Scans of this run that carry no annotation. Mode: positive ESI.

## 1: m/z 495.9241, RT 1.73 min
334.162:41 359.888:45 360.902:100 378.917:52 379.925:40 410.887:87 428.908:49 430.877:57 433.881:68 490.923:44

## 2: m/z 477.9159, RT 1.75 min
324.898:17 340.893:14 342.890:32 347.873:15 360.925:19 378.929:100 396.924:16 424.957:16 430.889:14 472.914:28

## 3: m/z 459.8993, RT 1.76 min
300.878:43 319.904:32 320.890:34 336.895:35 360.918:31 370.929:53 376.852:44 378.916:65 430.883:100 453.894:62

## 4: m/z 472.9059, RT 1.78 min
292.932:39 335.110:40 355.126:78 357.223:36 368.917:57 386.916:100 404.910:67 409.932:35 410.880:38 428.893:64

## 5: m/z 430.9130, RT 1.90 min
158.946:31 252.952:29 271.979:22 278.125:33 289.095:28 293.110:44 311.084:34 345.882:38 400.950:30 429.319:100

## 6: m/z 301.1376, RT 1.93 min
103.986:4 131.036:17 145.005:10 299.258:17 301.141:100

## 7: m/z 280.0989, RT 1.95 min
93.036:6 97.076:5 119.042:6 136.039:6 149.022:15 160.057:9 262.158:6 265.017:7 265.077:8 280.103:100

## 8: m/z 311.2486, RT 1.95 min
105.025:10 118.971:7 121.072:13 122.071:13 178.006:2 211.931:2 270.960:5 288.041:13 309.284:11 311.245:100

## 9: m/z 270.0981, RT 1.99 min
96.041:1 108.043:45 109.045:2 119.042:2 124.068:1 126.054:7 136.061:5 137.043:2 268.121:1 270.096:100

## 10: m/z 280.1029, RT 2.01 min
108.051:26 109.023:44 110.060:28 111.071:20 123.075:30 136.062:67 137.046:43 138.051:23 260.093:21 278.120:100

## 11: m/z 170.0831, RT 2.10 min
94.061:31 95.022:8 96.075:9 106.062:71 107.065:17 109.047:14 125.112:9 134.059:100 138.078:10 152.077:17

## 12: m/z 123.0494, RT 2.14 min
61.604:74 107.096:100

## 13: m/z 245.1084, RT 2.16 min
98.055:13 102.086:34 105.035:26 110.059:44 111.069:15 123.047:19 125.069:100 128.049:12 158.085:16 181.098:39

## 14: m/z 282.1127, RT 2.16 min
94.035:58 101.062:36 108.043:100 110.051:58 111.063:33 119.040:44 126.053:34 136.061:34 137.053:45 280.111:43

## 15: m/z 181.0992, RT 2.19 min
99.041:34 106.060:100 111.099:35 117.054:39 119.052:66 122.067:44 124.119:37 125.057:33 137.082:33 179.132:33

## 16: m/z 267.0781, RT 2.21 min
94.044:17 105.036:18 107.067:20 108.061:40 113.083:17 119.041:49 124.037:21 136.061:100 137.052:20 265.114:38

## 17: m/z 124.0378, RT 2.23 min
108.458:12 124.034:100

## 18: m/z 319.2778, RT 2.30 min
106.075:32 107.051:25 108.044:100 112.031:48 120.040:27 122.054:24 126.032:23 136.066:64 220.020:29 272.170:24

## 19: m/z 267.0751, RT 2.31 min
97.028:38 98.056:31 99.042:35 102.095:42 107.048:75 108.042:71 112.060:30 119.036:51 136.063:100 267.079:86

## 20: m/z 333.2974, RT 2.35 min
95.084:20 97.025:21 99.037:18 105.047:28 124.041:20 126.058:37 135.106:25 136.058:100 162.964:40 314.993:19

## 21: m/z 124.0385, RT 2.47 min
105.945:34 107.677:14 124.039:100

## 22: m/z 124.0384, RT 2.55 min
108.161:17 124.035:100

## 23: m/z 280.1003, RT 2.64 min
100.068:8 109.045:6 111.037:7 121.031:14 124.036:6 129.020:9 136.058:14 262.090:15 264.073:18 280.102:100

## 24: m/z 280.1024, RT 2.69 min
97.040:11 108.055:16 110.052:25 111.046:10 120.043:11 136.061:19 149.021:29 262.099:49 264.080:31 280.107:100

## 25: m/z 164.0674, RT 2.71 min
93.057:22 94.059:59 100.076:50 101.062:26 105.065:100 108.040:19 119.055:26 120.055:28 123.072:54 124.045:23

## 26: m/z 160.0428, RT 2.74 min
100.013:24 101.055:26 102.042:27 103.062:32 105.067:19 110.091:27 112.020:21 128.107:22 129.011:23 130.061:100

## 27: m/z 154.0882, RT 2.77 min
91.049:34 94.057:34 95.053:38 96.033:34 99.086:35 106.063:33 108.071:54 110.039:43 112.079:33 136.075:100

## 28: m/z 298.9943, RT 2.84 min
97.025:48 122.095:45 125.076:48 131.081:44 137.039:68 282.113:69 283.106:100 294.024:53 297.103:58 298.998:79

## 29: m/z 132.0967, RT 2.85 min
97.507:100

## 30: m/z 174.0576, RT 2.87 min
102.045:81 103.050:100 112.021:8 117.047:10 128.048:23 129.056:20 130.064:52 131.059:8 146.064:24 174.057:23

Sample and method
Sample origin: Bacillus axarquiensis
Instrument: micrOTOF-Q II
This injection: method: C18 reverse phase, ESI positive, micrOTOF-Q II; material: bacterial culture extract; medium: A1 liquid medium; insecticidal activity class: C; extract: ethyl acetate
Dataset: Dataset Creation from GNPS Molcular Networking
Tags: Marine, Bacteria
